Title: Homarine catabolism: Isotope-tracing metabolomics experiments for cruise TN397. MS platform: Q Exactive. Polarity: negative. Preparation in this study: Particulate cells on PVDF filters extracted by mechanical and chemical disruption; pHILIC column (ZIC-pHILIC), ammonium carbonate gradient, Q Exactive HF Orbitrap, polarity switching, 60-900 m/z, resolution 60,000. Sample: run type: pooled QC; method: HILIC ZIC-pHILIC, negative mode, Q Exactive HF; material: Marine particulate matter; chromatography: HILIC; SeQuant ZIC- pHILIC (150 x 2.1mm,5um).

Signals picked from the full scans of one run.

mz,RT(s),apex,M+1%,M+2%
116.9334,380,4.0e4,-,-
136.0394,381,2.5e5,-,-
105.9825,381,4.7e4,-,-
95.0682,383,5.4e4,-,-
213.0735,385,1.1e5,-,-
109.9409,387,5.4e4,-,-
183.9509,387,5.2e4,-,-
159.0767,388,9.1e4,-,-
157.0113,388,6.4e4,-,-
238.1275,389,5.5e4,-,-
151.0698,389,4.9e4,-,-
129.0547,390,4.8e4,-,-
214.0808,391,9.8e4,-,-
221.1545,392,5.9e4,-,-
138.0300,394,4.6e5,-,-
139.0504,394,4.5e5,-,-
189.0777,394,4.5e5,-,-
202.0731,394,4.4e5,-,-
151.0616,394,4.3e5,-,-
146.0715,394,4.3e5,-,-
94.0400,394,4.1e5,-,-
137.0347,394,4.1e5,-,-
165.0775,394,4.1e5,-,-
144.0558,394,4.0e5,-,-
164.0459,394,4.0e5,-,-
123.0189,394,3.9e5,-,-
200.0937,394,3.8e5,-,-
126.0299,394,3.8e5,-,-
190.0729,394,3.8e5,-,-
225.0892,394,3.7e5,-,-
116.0243,394,3.7e5,-,-
110.0236,394,3.6e5,-,-
94.0287,394,3.5e5,-,-
154.0614,394,3.5e5,-,-
96.0080,394,3.5e5,-,-
174.0778,394,3.5e5,-,-
115.0502,394,3.5e5,-,-
87.0076,394,3.4e5,-,-
123.0666,394,3.4e5,-,-
94.0035,394,3.4e5,-,-
117.0197,394,3.3e5,-,-
216.0888,394,3.3e5,-,-
162.0777,394,3.3e5,-,-
146.0351,394,3.3e5,-,-
114.0186,394,3.2e5,-,-
139.0615,394,3.1e5,-,-
192.0886,394,3.1e5,-,-
173.0462,394,3.1e5,-,-
198.0781,394,3.0e5,-,-
167.0569,394,3.0e5,-,-
184.0623,394,3.0e5,-,-
72.9919,394,2.9e5,-,-
151.0505,394,2.9e5,-,-
88.0029,394,2.9e5,-,-
160.0509,394,2.9e5,-,-
193.0727,394,2.9e5,-,-
204.0888,394,2.9e5,-,-
93.0196,394,2.9e5,-,-
205.0727,394,2.8e5,-,-
148.0620,394,2.7e5,-,-
104.0243,394,2.7e5,-,-
164.0822,394,2.7e5,-,-
120.0193,394,2.6e5,-,-
191.0933,394,2.6e5,-,-
149.0825,394,2.6e5,-,-
80.0242,394,2.5e5,-,-
68.0242,394,2.5e5,-,-
150.0300,394,2.4e5,-,-
100.0029,394,2.4e5,-,-
110.0713,394,2.4e5,-,-
191.0570,394,2.4e5,-,-
87.0188,394,2.4e5,-,-
187.0620,394,2.4e5,-,-
119.0478,394,2.2e5,-,-
164.0570,394,2.2e5,-,-
153.0662,394,2.2e5,-,-
141.0296,394,2.2e5,-,-
147.0304,394,2.1e5,-,-
201.0777,394,2.1e5,-,-
188.0935,394,2.0e5,-,-
174.0666,394,2.0e5,-,-
199.0733,394,2.0e5,-,-
95.0603,394,2.0e5,-,-
188.0572,394,2.0e5,-,-
119.0353,394,2.0e5,-,-
158.0464,394,2.0e5,-,-
201.0889,394,2.0e5,-,-
203.0933,394,2.0e5,-,-
141.0659,394,2.0e5,-,-
112.0141,394,1.9e5,-,-
185.0827,394,1.9e5,-,-
213.0891,394,1.9e5,-,-
72.0079,394,1.9e5,-,-
125.0711,394,1.8e5,-,-
231.1000,394,1.8e5,-,-
99.0553,394,1.8e5,-,-
180.0772,394,1.8e5,-,-
85.0396,394,1.7e5,-,-
146.0463,394,1.7e5,-,-
176.0572,394,1.7e5,-,-
230.1047,394,1.7e5,-,-
165.0410,394,1.6e5,-,-
152.0821,394,1.6e5,-,-
200.0573,394,1.5e5,-,-
223.0734,394,1.5e5,-,-
176.0823,394,1.5e5,-,-
96.0192,394,1.5e5,-,-
137.0711,394,1.5e5,-,-
227.1048,394,1.4e5,-,-
114.0550,394,1.4e5,-,-
176.0935,394,1.4e5,-,-
241.0842,394,1.4e5,-,-
135.0191,394,1.4e5,-,-
93.0447,394,1.4e5,-,-
162.0302,394,1.3e5,-,-
117.0447,394,1.3e5,-,-
187.0733,394,1.3e5,-,-
159.0302,394,1.3e5,-,-
189.0889,394,1.3e5,-,-
239.1054,394,1.2e5,-,-
143.0354,394,1.2e5,-,-
243.1000,394,1.2e5,-,-
229.0842,394,1.1e5,-,-
228.0888,394,1.1e5,-,-
196.0624,394,1.1e5,-,-
211.0733,394,1.1e5,-,-
158.0351,394,1.1e5,-,-
170.0465,394,1.1e5,-,-
85.0031,394,8.5e4,-,-
188.0825,394,7.7e4,-,-
226.9066,394,5.5e4,-,-
252.1004,394,4.8e4,-,-
155.0354,395,9.6e4,-,-
79.9562,395,5.3e4,-,-
61.0011,396,4.5e5,-,-
119.0604,396,2.7e5,-,-
61.0363,396,1.3e5,-,-
158.0716,396,1.3e5,-,-
156.0559,396,1.1e5,-,-
251.0787,396,6.6e4,-,-
105.9826,396,6.5e4,-,-
117.0910,396,5.5e4,-,-
197.0827,396,4.1e4,-,-
243.0621,397,2.4e5,-,-
89.0133,397,2.2e5,-,-
224.0941,397,5.4e4,-,-
66.0165,398,5.2e4,-,-
228.0695,398,5.0e4,-,-
61.0270,399,1.1e5,-,-
306.0581,399,9.5e4,-,-
172.0703,399,4.3e4,-,-
238.1275,399,4.1e4,-,-
61.0174,400,4.5e5,-,-
61.0367,400,8.4e4,-,-
82.9598,400,5.4e4,-,-
137.0711,401,4.8e4,-,-
173.9568,402,4.1e4,-,-
179.0569,404,2.0e5,-,-
112.0505,404,1.6e5,-,-
178.0617,404,1.4e5,-,-
110.0713,404,1.1e5,-,-
215.1046,404,8.4e4,-,-
134.0462,404,7.9e4,-,-
176.0460,404,7.8e4,-,-
158.0351,404,6.4e4,-,-
229.0844,404,4.6e4,-,-
97.0032,404,4.5e4,-,-
221.1546,404,4.0e4,-,-
154.9465,405,7.2e4,-,-
172.9573,405,2.5e5,-,-
183.9509,406,5.0e4,-,-
117.0196,407,9.1e4,-,-
137.0541,407,5.8e4,-,-
119.0348,409,8.7e4,-,-
178.0728,409,6.7e4,-,-
78.9657,409,6.1e4,-,-
61.0035,411,8.1e4,-,-
116.0342,412,5.1e4,-,-
176.0824,413,7.0e4,-,-
228.0695,413,4.7e4,-,-
123.9681,414,4.0e4,-,-
146.0544,415,8.3e4,-,-
205.0728,415,5.3e4,-,-
79.0290,416,1.3e5,-,-
122.9747,416,7.1e4,-,-
79.9562,417,3.1e5,-,-
336.0796,417,1.0e5,-,-
272.9722,417,8.1e4,-,-
157.0114,417,5.5e4,-,-
96.0444,417,5.5e4,-,-
293.1765,417,4.4e4,-,-
106.9797,418,2.2e5,-,-
159.0292,418,1.7e5,-,-
125.9897,418,1.5e5,-,-
214.0809,418,9.0e4,-,-
129.0183,419,3.9e4,-,-
248.7662,420,5.1e4,-,-
61.0360,422,9.1e4,-,-
150.0163,422,5.7e4,-,-
132.0193,422,4.8e4,-,-
